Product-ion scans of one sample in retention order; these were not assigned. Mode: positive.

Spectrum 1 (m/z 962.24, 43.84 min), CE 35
[950.13,100],[635.82,30]

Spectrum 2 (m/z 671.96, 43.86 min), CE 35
[653.81,100],[653.04,22],[626.75,94],[625.78,53],
[625.03,27],[595.35,37],[513.24,46],[455.33,60],
[413.78,62],[396.92,38]

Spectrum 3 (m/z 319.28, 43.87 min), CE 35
[301.22,85],[300.45,16],[283.29,11],[277.81,25],
[276.46,12],[273.15,11],[256.94,15],[179.00,100],
[120.87,11],[116.84,31]

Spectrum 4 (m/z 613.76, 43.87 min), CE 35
[613.42,64],[595.89,22],[595.15,100],[575.75,24],
[375.23,24],[355.17,25],[353.55,24],[349.47,30],
[307.54,66],[306.82,51]

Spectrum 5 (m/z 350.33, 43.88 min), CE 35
[333.09,76],[332.10,49],[309.04,23],[307.21,32],
[304.91,100],[287.33,21],[286.73,12],[269.16,16],
[264.42,12],[142.04,13]

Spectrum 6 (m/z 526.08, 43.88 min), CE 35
[509.19,100],[508.42,68],[507.62,75],[500.51,50],
[485.05,60],[481.21,49],[470.48,70],[366.99,64],
[327.34,94],[221.13,64]

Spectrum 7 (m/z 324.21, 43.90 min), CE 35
[268.12,100],[212.11,3]

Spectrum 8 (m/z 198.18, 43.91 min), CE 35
[120.96,64],[113.95,38],[110.84,39],[106.99,59],
[96.92,100],[94.87,52],[92.94,37],[82.83,96],
[80.97,51],[68.87,63]

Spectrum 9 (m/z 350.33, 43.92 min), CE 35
[333.18,100],[332.17,75],[327.90,19],[319.06,25],
[307.21,15],[305.10,79],[287.01,45],[269.06,31],
[210.09,20],[209.10,17]

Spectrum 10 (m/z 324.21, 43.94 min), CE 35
[268.09,100],[212.03,3]

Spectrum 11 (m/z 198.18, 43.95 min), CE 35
[120.96,43],[110.93,35],[106.85,63],[96.95,100],
[94.86,45],[92.85,43],[82.93,87],[80.91,48],
[78.92,28],[68.88,50]

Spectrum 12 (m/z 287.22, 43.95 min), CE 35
[269.10,100],[245.62,38],[224.99,13],[223.07,14],
[199.04,19],[177.00,11],[174.94,14],[125.00,10],
[110.89,10],[108.89,9]

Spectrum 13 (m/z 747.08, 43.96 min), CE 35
[728.38,54],[724.40,100],[700.63,36],[664.31,56],
[659.84,34],[606.09,30],[591.79,36],[560.69,36],
[544.21,42],[526.58,40]

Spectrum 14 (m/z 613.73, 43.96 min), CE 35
[595.95,46],[594.84,18],[575.34,50],[569.33,18],
[485.61,21],[449.35,14],[349.39,20],[308.44,14],
[307.54,100],[306.30,24]

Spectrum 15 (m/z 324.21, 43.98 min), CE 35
[268.13,100],[212.13,3]

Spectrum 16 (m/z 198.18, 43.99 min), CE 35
[120.92,46],[114.03,34],[110.80,43],[106.95,51],
[96.99,92],[94.97,49],[92.94,33],[82.81,100],
[80.81,48],[68.94,38]

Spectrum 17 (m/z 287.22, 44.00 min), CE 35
[270.39,14],[269.18,100],[246.00,28],[242.04,11],
[241.13,17],[225.01,19],[213.12,14],[211.36,9],
[186.91,11],[177.12,18]

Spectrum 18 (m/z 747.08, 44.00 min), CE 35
[729.23,81],[727.77,76],[667.75,44],[598.63,88],
[476.27,39],[463.71,39],[368.96,43],[338.23,64],
[281.18,45],[264.91,100]

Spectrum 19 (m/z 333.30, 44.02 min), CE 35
[315.01,65],[304.95,19],[287.31,33],[256.86,26],
[226.95,14],[198.93,15],[192.97,100],[174.86,22],
[140.86,29],[116.94,29]

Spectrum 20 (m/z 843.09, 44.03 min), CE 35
[822.68,37],[806.76,86],[798.15,30],[788.41,33],
[782.57,48],[716.58,100]

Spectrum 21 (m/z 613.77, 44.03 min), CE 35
[572.73,23],[567.62,39],[557.57,21],[414.91,48],
[396.96,24],[309.02,32],[308.21,36],[307.41,100],
[305.34,32],[175.14,22]

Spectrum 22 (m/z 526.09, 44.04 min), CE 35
[516.82,42],[508.89,51],[508.04,88],[367.01,89],
[341.34,39],[338.84,50],[328.31,100],[327.06,87],
[322.94,34],[310.04,51]

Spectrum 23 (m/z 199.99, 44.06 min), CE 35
[181.95,6],[158.81,100],[81.95,2],[69.92,2]

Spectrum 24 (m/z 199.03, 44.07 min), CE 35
[157.96,100],[121.02,31],[110.98,51],[106.96,29],
[96.99,73],[94.98,30],[92.88,30],[82.96,59],
[80.75,33],[68.96,36]

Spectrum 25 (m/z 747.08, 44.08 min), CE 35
[744.70,32],[730.97,19],[729.47,100],[728.44,12],
[710.97,21],[709.99,20],[703.71,22],[673.69,21],
[455.31,22],[307.25,13]

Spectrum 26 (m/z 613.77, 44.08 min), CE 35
[595.75,82],[567.71,72],[518.34,31],[455.27,40],
[441.81,39],[357.23,36],[349.21,55],[307.43,100],
[306.55,34],[305.14,79]

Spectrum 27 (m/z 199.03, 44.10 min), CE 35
[180.97,45],[157.91,100],[120.93,57],[110.94,81],
[107.00,38],[96.95,69],[92.82,35],[82.93,81],
[80.90,42],[68.91,43]

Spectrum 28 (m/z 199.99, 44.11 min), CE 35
[181.97,6],[158.90,100],[107.90,2],[83.87,2]

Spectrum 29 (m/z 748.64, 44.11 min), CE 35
[731.49,35],[729.98,100],[717.02,48],[713.29,14],
[707.73,74],[706.65,13],[703.54,38],[654.58,39],
[623.94,18],[531.93,18]

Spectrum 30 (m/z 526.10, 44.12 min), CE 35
[509.17,100],[507.87,97],[480.32,19],[470.53,19],
[385.25,34],[367.15,37],[341.14,46],[292.72,26],
[221.02,28],[177.14,19]

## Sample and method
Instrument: LTQ-FT (Thermo Fisher Scientific)
Sample: a blank or control run
Title: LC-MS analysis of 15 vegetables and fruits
